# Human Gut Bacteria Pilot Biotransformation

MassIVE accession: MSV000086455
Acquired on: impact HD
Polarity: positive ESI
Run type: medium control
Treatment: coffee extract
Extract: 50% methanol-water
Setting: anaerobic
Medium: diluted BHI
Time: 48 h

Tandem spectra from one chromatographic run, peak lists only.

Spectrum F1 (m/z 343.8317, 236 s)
* 70.0113=38
* 84.0299=26
* 104.9885=15
* 110.0273=100
* 111.0327=10
* 120.0391=29
* 129.0619=24
* 130.0449=9
* 136.0384=15
* 147.0769=37
* 155.0639=16
* 157.0721=11
* 163.0406=23
* 182.0869=10
* 197.0752=11
* 203.0401=8
* 214.1040=20
* 217.1102=16
* 223.1253=9
* 232.1124=9
* 240.1077=10
* 244.1436=37
* 246.1187=8
* 251.1299=16
* 272.1046=8
* 274.1327=17
* 288.1262=10
* 341.1711=13

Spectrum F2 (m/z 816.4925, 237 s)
* 86.0470=14
* 136.0375=100
* 137.0414=7
* 157.0979=8
* 185.0987=8
* 207.0854=4
* 235.0833=9
* 244.1069=3
* 245.1636=12
* 249.1375=6
* 277.1363=5
* 310.1954=10
* 316.2082=4
* 338.1936=45
* 339.1967=9
* 348.1815=10
* 473.2712=26
* 474.2738=9
* 479.2807=5
* 501.2665=88
* 502.2678=30
* 503.2734=4
* 544.3114=3
* 572.3055=81
* 573.3088=30
* 574.3117=8
* 685.3949=16
* 686.3954=8

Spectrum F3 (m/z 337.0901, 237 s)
* 70.0106=22
* 83.9935=9
* 84.0304=20
* 98.9271=14
* 101.9037=30
* 110.0270=100
* 119.9193=14
* 120.0374=22
* 123.0130=13
* 129.0623=24
* 130.0474=8
* 136.0358=8
* 137.9338=10
* 147.0779=20
* 155.0588=10
* 179.9341=43
* 197.9456=73
* 198.9479=8
* 199.9438=9
* 215.9595=62
* 217.1074=12
* 231.1019=12
* 244.1436=27
* 248.1234=10
* 257.9552=9
* 274.9577=12
* 292.9717=14
* 337.0920=23

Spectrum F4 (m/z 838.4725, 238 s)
* 116.0287=1
* 136.0378=1
* 211.1154=1
* 229.1312=1
* 244.1134=1
* 245.0929=1
* 324.2157=1
* 329.1591=1
* 338.1952=1
* 342.1667=1
* 344.1642=1
* 428.2079=1
* 473.2695=1
* 501.2687=2
* 573.3163=1
* 612.3064=1
* 679.3795=2
* 680.3904=1
* 707.3821=1
* 708.3782=1
* 725.3871=9
* 726.3925=4
* 727.3921=1
* 835.4133=1
* 836.3659=1
* 836.4297=1
* 838.4743=100

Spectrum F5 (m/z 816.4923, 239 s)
* 86.0470=16
* 136.0373=100
* 137.0405=8
* 157.0999=7
* 185.0990=12
* 207.0856=4
* 235.0837=10
* 245.1637=8
* 249.1386=7
* 277.1367=3
* 310.1954=10
* 316.2070=6
* 338.1924=45
* 339.1980=8
* 348.1788=10
* 349.1827=3
* 473.2696=28
* 474.2725=7
* 479.2823=5
* 501.2666=69
* 502.2704=20
* 503.2701=3
* 544.3158=4
* 572.3071=66
* 573.3098=21
* 574.3069=4
* 685.3964=8
* 686.3995=3

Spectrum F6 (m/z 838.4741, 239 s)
* 86.0464=2
* 110.0261=1
* 120.0369=1
* 136.0376=2
* 183.1200=1
* 211.1188=1
* 226.0890=1
* 229.1287=2
* 244.1067=1
* 244.1459=1
* 245.0909=1
* 292.1093=1
* 331.1549=1
* 391.2339=1
* 428.1984=1
* 469.1979=1
* 554.3254=1
* 612.3026=1
* 679.3727=1
* 707.3961=1
* 725.3881=9
* 726.3805=2
* 727.3857=1
* 835.3186=1
* 835.4122=3
* 835.5139=1
* 836.3951=1
* 838.4760=100

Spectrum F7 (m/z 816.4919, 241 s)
* 86.0474=14
* 120.0417=4
* 136.0373=100
* 137.0400=7
* 157.0987=7
* 185.0990=12
* 197.1003=4
* 207.0837=4
* 235.0856=7
* 245.1645=9
* 249.1399=6
* 277.1375=6
* 310.1993=6
* 338.1945=42
* 339.1977=10
* 348.1785=7
* 473.2696=29
* 474.2745=7
* 479.2897=5
* 501.2688=64
* 502.2710=18
* 503.2668=5
* 544.3077=4
* 572.3062=56
* 573.3099=19
* 574.3076=4
* 685.3961=13
* 686.3953=4

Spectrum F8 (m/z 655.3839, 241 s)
* 70.0115=24
* 110.0258=9
* 120.0394=8
* 129.0615=8
* 136.9359=10
* 154.9490=7
* 183.1193=74
* 184.0698=7
* 184.1207=20
* 211.1188=34
* 217.1127=9
* 228.1461=59
* 229.1317=14
* 229.1489=16
* 244.1056=26
* 245.0985=11
* 278.1319=12
* 281.1303=100
* 282.1326=15
* 331.1518=11
* 337.0912=16
* 338.0945=9
* 347.1595=7
* 363.1676=14
* 428.2082=44
* 429.2137=14
* 525.2686=11
* 652.2578=7

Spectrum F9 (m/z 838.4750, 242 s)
* 86.0458=3
* 163.0036=2
* 207.0861=2
* 211.1191=3
* 213.0996=3
* 217.1062=3
* 227.0896=3
* 229.1301=8
* 233.1036=3
* 244.1044=2
* 245.0935=5
* 246.0919=2
* 279.1099=3
* 292.0904=2
* 323.1662=2
* 341.1636=4
* 357.1968=3
* 403.1877=2
* 505.1846=2
* 521.2659=2
* 521.2968=2
* 679.3840=2
* 725.3944=10
* 726.3926=3
* 835.4133=8
* 836.4155=9
* 836.5152=2
* 838.4717=100

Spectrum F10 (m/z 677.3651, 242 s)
* 86.0456=11
* 110.0293=8
* 120.0375=7
* 136.9380=5
* 156.0439=6
* 183.1192=6
* 229.1325=15
* 245.1014=7
* 251.1293=4
* 296.1437=6
* 320.1364=5
* 337.0945=7
* 337.1417=5
* 355.1407=4
* 355.1907=5
* 363.1621=5
* 365.1277=13
* 365.1775=4
* 401.1945=4
* 402.1865=5
* 411.1760=4
* 494.2697=18
* 495.2677=4
* 573.3005=6
* 634.3450=4
* 674.3836=5
* 675.3330=4
* 677.3669=100

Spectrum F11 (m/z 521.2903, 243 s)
* 70.0091=8
* 86.0478=5
* 102.0108=5
* 110.0251=7
* 129.0648=8
* 132.0431=5
* 136.0370=10
* 156.0407=5
* 173.0298=5
* 173.0551=5
* 183.1184=6
* 207.0873=6
* 229.1304=9
* 257.1387=5
* 277.0976=7
* 278.1391=5
* 295.1088=28
* 296.1037=5
* 297.1058=5
* 347.1621=5
* 362.2043=6
* 408.2047=81
* 409.2068=17
* 436.1928=5
* 460.2482=5
* 519.2484=6
* 519.2858=7
* 521.2933=100

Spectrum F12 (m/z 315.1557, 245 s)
* 70.0109=5
* 91.0067=6
* 98.9282=33
* 104.9887=21
* 105.0241=7
* 110.0272=11
* 111.0075=5
* 116.9441=23
* 129.0634=7
* 134.9568=10
* 137.0318=7
* 138.0398=23
* 149.0238=56
* 150.0293=7
* 151.0504=6
* 152.9697=5
* 156.0405=6
* 157.0645=5
* 160.0782=4
* 167.0851=100
* 168.0883=9
* 176.9576=30
* 194.9707=32
* 197.9469=5
* 212.9816=18
* 271.1603=4
* 313.1030=5
* 315.1532=9

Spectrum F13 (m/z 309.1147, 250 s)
* 74.8785=8
* 84.0301=4
* 95.0388=5
* 110.0259=7
* 121.0490=3
* 152.9081=24
* 154.9074=13
* 166.0556=5
* 170.9234=30
* 172.9194=7
* 188.9367=16
* 189.0643=4
* 190.9364=7
* 203.1184=4
* 223.0620=3
* 245.0471=4
* 309.1146=100

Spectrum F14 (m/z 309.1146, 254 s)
* 74.8763=6
* 84.0304=9
* 110.0274=8
* 130.0289=5
* 152.9106=26
* 154.9075=12
* 154.9497=7
* 159.0589=7
* 170.9240=53
* 172.9195=24
* 188.9373=33
* 190.1309=8
* 190.9324=16
* 205.1246=5
* 206.9507=6
* 230.9329=6
* 232.9307=7
* 235.1029=5
* 289.1028=5
* 309.1143=100

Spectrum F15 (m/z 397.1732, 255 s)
* 70.0104=10
* 86.0474=5
* 95.0353=6
* 102.0074=5
* 110.0269=18
* 113.0172=6
* 121.0606=5
* 129.0625=13
* 150.0245=5
* 156.0506=6
* 164.0797=5
* 175.0880=8
* 178.1028=5
* 179.0882=6
* 206.0861=7
* 223.1350=7
* 227.0768=6
* 252.0972=7
* 283.0874=8
* 284.1565=5
* 292.9685=6
* 311.1313=8
* 381.2166=5
* 397.1718=100

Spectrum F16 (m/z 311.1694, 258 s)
* 74.8784=3
* 98.9291=5
* 104.9892=5
* 111.0016=11
* 125.0179=6
* 135.0049=6
* 136.9375=3
* 149.0260=3
* 152.9081=14
* 153.0188=27
* 154.0268=2
* 154.9077=5
* 155.0260=2
* 163.0757=5
* 170.9258=8
* 172.9210=9
* 176.9562=2
* 181.0194=4
* 181.0901=5
* 188.9381=7
* 190.9350=3
* 191.0777=19
* 194.9711=3
* 209.0594=4
* 209.0909=100
* 210.0949=14
* 237.0901=16
* 255.1002=3

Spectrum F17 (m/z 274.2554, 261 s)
* 85.0516=3
* 88.0269=7
* 98.9286=11
* 102.0450=9
* 103.0088=5
* 106.0415=9
* 107.0374=5
* 110.0286=6
* 116.9466=4
* 123.0363=3
* 152.9714=3
* 158.9717=4
* 170.9326=3
* 176.9587=6
* 190.9339=3
* 194.9701=9
* 195.0590=6
* 197.9523=3
* 215.9571=4
* 230.2260=4
* 256.2408=18
* 274.2550=100

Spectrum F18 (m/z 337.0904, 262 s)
* 70.0103=25
* 84.0311=18
* 98.9303=13
* 101.9037=47
* 110.0271=68
* 111.0333=7
* 116.9457=11
* 119.9184=15
* 120.0372=15
* 130.0494=8
* 137.9340=11
* 154.9511=7
* 155.0562=8
* 165.0228=8
* 178.1048=6
* 179.9338=60
* 197.9457=100
* 215.9585=74
* 217.1087=9
* 227.0825=7
* 235.1049=8
* 244.1454=7
* 248.1292=6
* 266.1368=6
* 274.9607=11
* 292.9686=9
* 335.2058=8
* 337.0931=23

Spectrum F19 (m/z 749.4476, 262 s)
* 86.0479=2
* 116.0267=1
* 129.0591=1
* 156.0479=1
* 156.0694=1
* 183.1159=1
* 215.1124=2
* 226.0933=1
* 235.1263=1
* 337.1502=1
* 412.2397=2
* 413.2439=1
* 437.2624=1
* 452.2251=1
* 485.2797=1
* 523.2678=3
* 524.2778=1
* 590.3508=3
* 591.3474=1
* 593.3287=1
* 598.3586=1
* 618.3411=1
* 636.3541=15
* 637.3618=3
* 705.4275=2
* 731.4379=1
* 749.4473=100

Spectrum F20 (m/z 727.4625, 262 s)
* 86.0476=4
* 154.9513=5
* 155.0446=5
* 157.0996=13
* 171.0808=5
* 183.1176=8
* 185.0989=13
* 211.1227=4
* 226.0932=5
* 245.1639=5
* 285.1613=5
* 295.1481=26
* 313.1598=41
* 314.1616=5
* 326.1880=6
* 337.0895=5
* 374.1471=12
* 384.2419=8
* 394.2236=41
* 395.2262=16
* 398.2314=7
* 412.2353=100
* 413.2362=18
* 414.2409=10
* 483.2755=53
* 484.2798=14
* 527.2764=4
* 596.3661=6

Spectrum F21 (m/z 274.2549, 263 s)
* 70.0117=15
* 84.0291=5
* 98.9300=21
* 101.9040=5
* 102.0469=9
* 106.0408=12
* 110.0266=5
* 116.9445=6
* 134.9563=7
* 139.0387=5
* 152.9101=5
* 170.9274=7
* 176.9568=12
* 190.0909=5
* 194.9790=6
* 195.0576=15
* 228.0979=5
* 230.2242=6
* 256.2424=30
* 274.2550=100

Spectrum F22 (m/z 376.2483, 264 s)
* 125.0313=2
* 126.0149=2
* 149.0252=1
* 191.0870=1
* 208.1163=4
* 209.1021=16
* 210.0897=1
* 218.1035=6
* 219.0857=2
* 274.1742=1
* 275.1562=10
* 276.1564=2
* 292.1843=26
* 293.1700=15
* 294.1714=2
* 302.1700=30
* 303.1732=5
* 304.1767=1
* 343.2107=1
* 358.2384=2
* 376.2486=100

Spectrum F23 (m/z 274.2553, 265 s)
* 84.0310=5
* 98.9286=8
* 106.0418=8
* 110.0285=6
* 116.9442=18
* 152.9741=7
* 154.9141=9
* 195.0582=16
* 197.9481=8
* 256.2449=13
* 274.2540=100

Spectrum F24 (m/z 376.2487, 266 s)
* 86.0462=1
* 110.0268=2
* 125.0304=4
* 126.0143=1
* 140.0453=1
* 191.0878=1
* 208.1178=8
* 209.1010=19
* 210.0863=2
* 210.1057=2
* 218.1033=10
* 219.0866=3
* 260.1312=1
* 274.1684=1
* 274.9565=2
* 275.1177=1
* 275.1570=10
* 276.1577=2
* 292.1845=35
* 293.1708=20
* 294.1721=2
* 302.1710=28
* 303.1720=6
* 304.1760=1
* 343.2117=1
* 358.2380=3
* 359.2462=1
* 376.2492=100

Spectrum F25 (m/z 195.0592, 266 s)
* 68.9904=5
* 72.8846=6
* 83.0104=13
* 90.9014=4
* 108.9986=4
* 110.0282=26
* 123.0023=23
* 132.9191=16
* 138.0279=100
* 139.0323=14
* 150.9331=11
* 195.0589=40

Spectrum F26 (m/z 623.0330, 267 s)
* 289.9257=4
* 331.9399=6
* 351.9479=7
* 393.9590=14
* 413.9690=12
* 415.9628=15
* 455.9816=16
* 457.9757=4
* 475.9880=20
* 477.9825=30
* 478.9788=5
* 540.0036=82
* 541.0064=7
* 558.0129=29
* 623.0327=100

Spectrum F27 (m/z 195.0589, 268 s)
* 72.8836=3
* 80.9943=3
* 83.0112=6
* 90.8999=5
* 98.9294=5
* 108.9937=2
* 110.0278=18
* 116.9421=4
* 120.0169=2
* 123.0014=17
* 132.9194=4
* 138.0281=100
* 139.0302=6
* 150.9339=11
* 168.9499=3
* 195.0599=33

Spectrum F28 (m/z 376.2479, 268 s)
* 110.0265=3
* 120.0349=2
* 125.0296=2
* 149.0236=2
* 208.1176=4
* 209.1026=8
* 210.1091=2
* 218.1016=6
* 274.1697=2
* 275.1554=9
* 292.1848=30
* 292.9666=2
* 293.1718=16
* 294.1699=5
* 302.1700=32
* 303.1751=5
* 358.2374=2
* 376.2482=100

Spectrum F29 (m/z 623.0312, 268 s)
* 269.9153=4
* 289.9301=4
* 331.9388=7
* 351.9483=4
* 393.9608=17
* 413.9677=10
* 415.9636=14
* 455.9788=13
* 457.9745=4
* 475.9871=18
* 477.9825=26
* 540.0034=72
* 541.0056=8
* 558.0131=28
* 623.0323=100

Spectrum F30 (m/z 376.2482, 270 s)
* 110.0287=4
* 112.0478=2
* 125.0320=3
* 126.0155=2
* 129.0617=2
* 149.0223=3
* 188.0771=2
* 208.1175=9
* 209.1022=23
* 210.1075=4
* 218.1011=7
* 219.0893=3
* 223.1094=2
* 244.1466=2
* 252.9489=2
* 274.1693=3
* 275.1584=7
* 276.1595=2
* 292.1847=37
* 293.1709=13
* 294.1762=3
* 302.1698=40
* 303.1745=8
* 343.2136=3
* 358.2362=4
* 376.2481=100

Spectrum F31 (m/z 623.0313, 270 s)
* 331.9404=8
* 351.9474=5
* 353.9425=5
* 393.9597=15
* 413.9708=9
* 415.9646=14
* 455.9793=14
* 457.9758=5
* 475.9868=18
* 477.9827=30
* 478.9799=6
* 540.0037=86
* 541.0035=9
* 558.0143=28
* 623.0307=100

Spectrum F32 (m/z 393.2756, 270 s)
* 70.0136=3
* 84.0336=2
* 98.9298=2
* 110.0283=5
* 118.0447=2
* 127.0383=2
* 129.0617=3
* 130.0553=2
* 148.9860=3
* 149.0221=5
* 195.0585=2
* 209.1013=5
* 217.1134=2
* 265.1338=2
* 275.1536=3
* 292.0909=2
* 292.1806=10
* 292.9697=3
* 293.1671=8
* 294.1721=3
* 302.1691=12
* 303.1724=6
* 318.1771=2
* 358.2459=2
* 359.2427=2
* 376.2483=100
* 377.2497=20
* 378.2496=2

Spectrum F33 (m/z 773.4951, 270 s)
* 104.0063=6
* 129.0557=7
* 130.0099=5
* 136.9360=7
* 152.0383=5
* 154.9508=6
* 170.9251=5
* 172.9684=8
* 223.0792=5
* 337.0884=5
* 398.2317=100
* 399.2342=15
* 400.2448=5
* 415.2063=5
* 428.2190=5
* 437.1845=15
* 503.2350=5

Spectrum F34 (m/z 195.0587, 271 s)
* 70.9035=3
* 83.0109=5
* 98.9287=4
* 108.9965=7
* 110.0278=22
* 119.0077=3
* 123.0019=12
* 132.9203=3
* 138.0283=100
* 139.0339=10
* 146.9348=2
* 150.9341=10
* 173.9542=3
* 195.0571=20

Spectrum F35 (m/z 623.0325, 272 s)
* 289.9267=5
* 331.9401=8
* 351.9458=8
* 353.9387=5
* 393.9622=16
* 413.9678=9
* 415.9638=9
* 455.9796=18
* 457.9799=5
* 475.9879=21
* 477.9827=31
* 540.0025=85
* 541.0098=8
* 558.0119=33
* 623.0317=100

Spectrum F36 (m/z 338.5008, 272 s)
* 70.0121=20
* 84.0298=11
* 95.0008=10
* 101.9029=14
* 110.0269=56
* 119.9179=19
* 121.0614=16
* 129.0626=22
* 130.0452=21
* 137.9348=9
* 147.0763=30
* 153.0619=10
* 169.0630=11
* 179.9322=88
* 182.9200=10
* 183.9265=10
* 195.0808=11
* 197.9465=100
* 215.9597=93
* 216.9850=9
* 217.1084=26
* 217.9554=16
* 244.1446=50
* 257.9582=16
* 275.9604=12
* 277.9674=14
* 292.1158=14
* 292.9632=16

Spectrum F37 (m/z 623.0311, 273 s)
* 247.9119=4
* 289.9254=6
* 311.9330=4
* 331.9370=12
* 333.9343=4
* 351.9449=9
* 352.9351=4
* 353.9448=5
* 373.9510=4
* 393.9587=18
* 411.9686=4
* 413.9686=17
* 415.9632=13
* 455.9798=19
* 457.9809=7
* 475.9877=19
* 476.9939=4
* 477.9834=37
* 478.9852=5
* 540.0032=99
* 541.0051=11
* 558.0149=38
* 602.0203=4
* 623.0341=100

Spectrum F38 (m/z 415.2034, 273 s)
* 107.0422=6
* 119.0435=100
* 120.0416=5
* 129.0612=5
* 135.0424=17
* 136.0390=4
* 149.0987=5
* 151.0333=4
* 200.0792=5
* 259.1066=5
* 274.9593=10
* 292.9648=14
* 293.9698=4
* 337.0937=5

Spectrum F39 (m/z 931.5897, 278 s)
* 86.0456=2
* 155.0455=2
* 182.0847=3
* 277.0676=2
* 295.1844=3
* 325.1968=3
* 372.2165=2
* 377.1701=6
* 378.1747=3
* 394.2583=2
* 437.2050=2
* 438.2937=3
* 439.2906=5
* 477.3091=2
* 495.3135=2
* 577.3799=2
* 665.4363=2
* 666.4318=2
* 800.4910=2
* 801.4921=2
* 819.5078=2
* 888.5641=2
* 929.5883=2
* 931.5905=100

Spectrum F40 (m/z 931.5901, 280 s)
* 182.0926=3
* 295.1861=2
* 325.1953=6
* 326.1945=3
* 341.1618=3
* 377.1734=12
* 378.1815=5
* 395.2677=3
* 437.1898=3
* 438.2896=8
* 439.2911=3
* 479.3009=2
* 496.3180=2
* 551.3780=2
* 552.3784=2
* 595.4003=2
* 666.4188=3
* 667.4258=3
* 818.5028=2
* 914.5932=2
* 929.5838=2
* 931.5907=100

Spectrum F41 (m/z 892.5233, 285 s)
* 136.9379=1
* 154.9485=1
* 230.0853=1
* 231.1069=1
* 320.1440=3
* 321.1504=3
* 325.2007=1
* 344.9435=1
* 357.1395=1
* 383.2212=1
* 384.2219=1
* 439.2917=2
* 745.4506=9
* 746.4457=3
* 892.5222=100

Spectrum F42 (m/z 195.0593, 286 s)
* 70.9041=4
* 83.0112=7
* 90.8993=3
* 108.9131=5
* 110.0282=21
* 111.0298=3
* 123.0031=13
* 132.9194=11
* 138.0279=100
* 150.9343=10
* 181.0485=4
* 195.0589=37

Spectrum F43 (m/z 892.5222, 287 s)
* 128.9109=1
* 155.0452=1
* 223.0805=1
* 245.0906=1
* 320.1464=3
* 321.1496=3
* 438.2932=2
* 439.2822=1
* 545.3680=1
* 745.4577=5
* 746.4506=3
* 892.5225=100

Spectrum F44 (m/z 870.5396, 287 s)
* 70.0135=4
* 86.0466=27
* 104.9472=3
* 155.0437=17
* 199.1553=3
* 223.0833=7
* 227.1506=4
* 297.2006=11
* 298.2055=7
* 302.1323=3
* 320.1465=100
* 321.1485=15
* 325.1974=84
* 326.2009=12
* 357.1379=3
* 366.8422=3
* 410.2938=3
* 433.2336=12
* 434.2379=4
* 438.2880=92
* 439.2906=29
* 440.3040=4
* 467.7701=3
* 551.3789=13
* 552.3908=6
* 868.4406=3

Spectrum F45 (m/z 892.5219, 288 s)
* 116.0310=4
* 230.0875=4
* 235.1205=7
* 244.8460=4
* 321.1476=4
* 383.2234=4
* 461.3069=8
* 745.4552=7
* 746.4597=4
* 747.5009=3
* 892.5227=100

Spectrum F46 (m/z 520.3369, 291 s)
* 86.0474=10
* 104.0614=17
* 105.0656=3
* 107.9233=2
* 124.9581=6
* 128.9123=3
* 184.0429=100
* 185.0461=9
* 189.1320=2
* 195.0498=2
* 282.1344=2
* 313.2629=3
* 337.0944=4
* 337.2612=2
* 437.1871=3
* 520.3361=13

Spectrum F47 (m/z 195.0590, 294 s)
* 83.0111=6
* 98.9277=4
* 110.0278=10
* 122.9999=8
* 124.0458=4
* 132.9184=9
* 138.0282=100
* 152.9075=3
* 154.0410=3
* 195.0593=21

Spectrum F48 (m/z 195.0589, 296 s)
* 90.8981=7
* 108.9966=3
* 110.0281=32
* 123.0010=15
* 132.9203=4
* 138.0283=100
* 139.0301=6
* 142.9291=3
* 150.9317=11
* 195.0578=39

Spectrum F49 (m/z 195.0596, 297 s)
* 68.9899=8
* 72.8844=8
* 83.0089=5
* 108.9970=5
* 110.0280=53
* 123.0010=18
* 132.9204=16
* 136.9379=4
* 137.8876=5
* 138.0286=100
* 139.0321=8
* 149.0724=5
* 150.9318=11
* 195.0589=36

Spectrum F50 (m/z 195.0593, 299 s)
* 90.8973=4
* 98.9271=3
* 110.0273=20
* 116.9434=3
* 123.0024=12
* 128.9238=3
* 132.9201=5
* 135.0421=3
* 138.0282=100
* 139.0315=5
* 142.9149=4
* 150.9341=7
* 195.0598=27

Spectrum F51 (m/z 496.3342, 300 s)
* 86.0485=4
* 104.0623=19
* 105.0665=4
* 107.9224=4
* 124.9573=3
* 184.0430=100
* 185.0479=10
* 195.0592=2
* 258.0878=3
* 313.2520=5
* 352.9719=2
* 441.2088=4
* 478.3288=6
* 496.3367=16
